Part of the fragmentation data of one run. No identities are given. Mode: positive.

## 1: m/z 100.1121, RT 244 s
# main peaks, >20%
100.1142	83.0877	55.0582
# other peaks, <20%
59.0584	53.0433

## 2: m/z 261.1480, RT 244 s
# main peaks, >20%
201.0624	201.0254	160.0352	159.9960	159.0298	158.9950	141.0049	139.9989	99.9789	98.9769
# other peaks, <20%
244.1492	219.0885	208.1751	160.0103

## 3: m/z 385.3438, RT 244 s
# main peaks, >20%
385.3451
# other peaks, <20%
368.3592	368.3243	367.3407	340.2800	324.9560	322.3120	297.2932	176.1730	173.1306	131.0872	95.0860	88.1167	59.0625

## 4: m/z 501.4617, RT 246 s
# main peaks, >20%
501.4612	88.1139
# other peaks, <20%
88.0758

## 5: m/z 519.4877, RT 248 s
# main peaks, >20%
519.4811	413.2641
# other peaks, <20%
502.4584	227.2077	210.1877	129.0982	59.0728	59.0624

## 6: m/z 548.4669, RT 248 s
# main peaks, >20%
548.4659	88.1120
# other peaks, <20%
513.4205	489.2563	488.2360	419.2073	100.1150

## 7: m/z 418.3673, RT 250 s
# main peaks, >20%
418.3621	401.3439	383.3260
# other peaks, <20%
383.3016	383.2753	365.3161	358.2751	358.2071	147.1186	88.1134

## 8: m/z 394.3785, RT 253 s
# main peaks, >20%
394.3786	59.0637
# other peaks, <20%
377.3278	195.1227	151.0280	150.0270	149.0235

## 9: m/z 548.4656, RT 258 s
# main peaks, >20%
548.4649	458.2913	88.1128
# other peaks, <20%
518.3139	513.3984	390.3364	360.3237	180.9781

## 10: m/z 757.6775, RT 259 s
# main peaks, >20%
390.3335	360.3229
# other peaks, <20%
757.6777

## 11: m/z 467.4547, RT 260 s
# main peaks, >20%
467.4561	437.3131	377.2938	100.1125
# other peaks, <20%
382.2945	376.2898	375.2823	98.9748

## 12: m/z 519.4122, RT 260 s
# main peaks, >20%
519.4122	361.3282
# other peaks, <20%
484.3821	443.3742	413.2720	360.3254	129.1037	129.0963	59.0690	59.0619

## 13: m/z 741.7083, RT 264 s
# main peaks, >20%
600.5062	572.8906	431.2252	405.2114	404.3480	404.2600	369.3437	368.3462	351.3502	345.3454	344.3452	339.3412	338.3374	321.3104

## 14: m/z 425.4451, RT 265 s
# main peaks, >20%
88.1134
# other peaks, <20%
88.0770

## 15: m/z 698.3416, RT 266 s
# main peaks, >20%
361.3266	360.3231

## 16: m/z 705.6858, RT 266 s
# main peaks, >20%
705.6821	687.6694	350.3394
# other peaks, <20%
368.3477	338.3387

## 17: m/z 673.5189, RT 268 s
# main peaks, >20%
673.5241	338.3392	336.3286	184.0713
# other peaks, <20%
638.6138	336.1305	321.3135	319.2920	301.2814	245.2220	185.0647

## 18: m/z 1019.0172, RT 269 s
# main peaks, >20%
1019.0140	681.6785	344.3475
# other peaks, <20%
343.3457

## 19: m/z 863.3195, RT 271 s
# main peaks, >20%
863.3110	694.6452	525.9794	357.3143
# other peaks, <20%
695.1469	526.4822

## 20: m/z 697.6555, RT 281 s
# main peaks, >20%
360.3219
# other peaks, <20%
697.6494

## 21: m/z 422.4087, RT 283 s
# main peaks, >20%
422.4054	405.3672	405.2971	405.2576	387.3215	149.0249	59.0639
# other peaks, <20%
405.3576	405.1654	391.2831	381.2278	279.1630	127.1109	88.1127

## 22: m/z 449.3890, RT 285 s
# main peaks, >20%
449.3874	59.0641
# other peaks, <20%
431.3774	407.3691	140.0807	139.0735

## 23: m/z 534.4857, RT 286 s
# main peaks, >20%
534.4858	447.3855	88.1131

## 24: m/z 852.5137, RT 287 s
# main peaks, >20%
852.5085	601.5159
# other peaks, <20%
835.4845

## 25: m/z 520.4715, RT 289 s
# main peaks, >20%
520.4791
# other peaks, <20%
503.3196	503.3029	502.4780	462.3606	447.3820	264.2672	183.1573	182.1517	133.0856	102.1289	88.1134	74.0989	59.0640

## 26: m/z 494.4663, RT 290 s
# main peaks, >20%
494.4679
# other peaks, <20%
477.4590	477.3526	477.3011	449.4043	399.3289	365.1769	253.1781	169.0733	104.0736	103.1310	102.1265	88.1146	59.0632

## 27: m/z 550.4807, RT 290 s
# main peaks, >20%
550.4813	88.1140
# other peaks, <20%
532.4965	532.4565	490.2668	262.1802	165.0914	132.1378

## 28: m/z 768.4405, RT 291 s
# main peaks, >20%
759.9257	682.5623	657.2340	614.3827	520.5035	502.4841	454.1541	366.1359	292.1027	274.0908	264.2693	204.0851
# other peaks, <20%
709.4538	138.0559

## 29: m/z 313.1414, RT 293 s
# main peaks, >20%
313.1416	205.0876	149.0221	91.0544
# other peaks, <20%
296.2438	296.2263	296.1945	295.2237	295.1984	278.2245	59.0644

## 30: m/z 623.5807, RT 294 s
# main peaks, >20%
623.5847	547.5220	286.2489
# other peaks, <20%
605.6019	545.3488	337.2732	227.2126	210.1837	59.0639

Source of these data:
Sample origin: Homo sapiens
Study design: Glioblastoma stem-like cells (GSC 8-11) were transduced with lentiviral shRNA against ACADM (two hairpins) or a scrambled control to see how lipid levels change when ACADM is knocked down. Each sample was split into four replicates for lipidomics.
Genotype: ACADM knockdown (shACADM4)
Material: cultured cells
Strain: GSC 8-11
Data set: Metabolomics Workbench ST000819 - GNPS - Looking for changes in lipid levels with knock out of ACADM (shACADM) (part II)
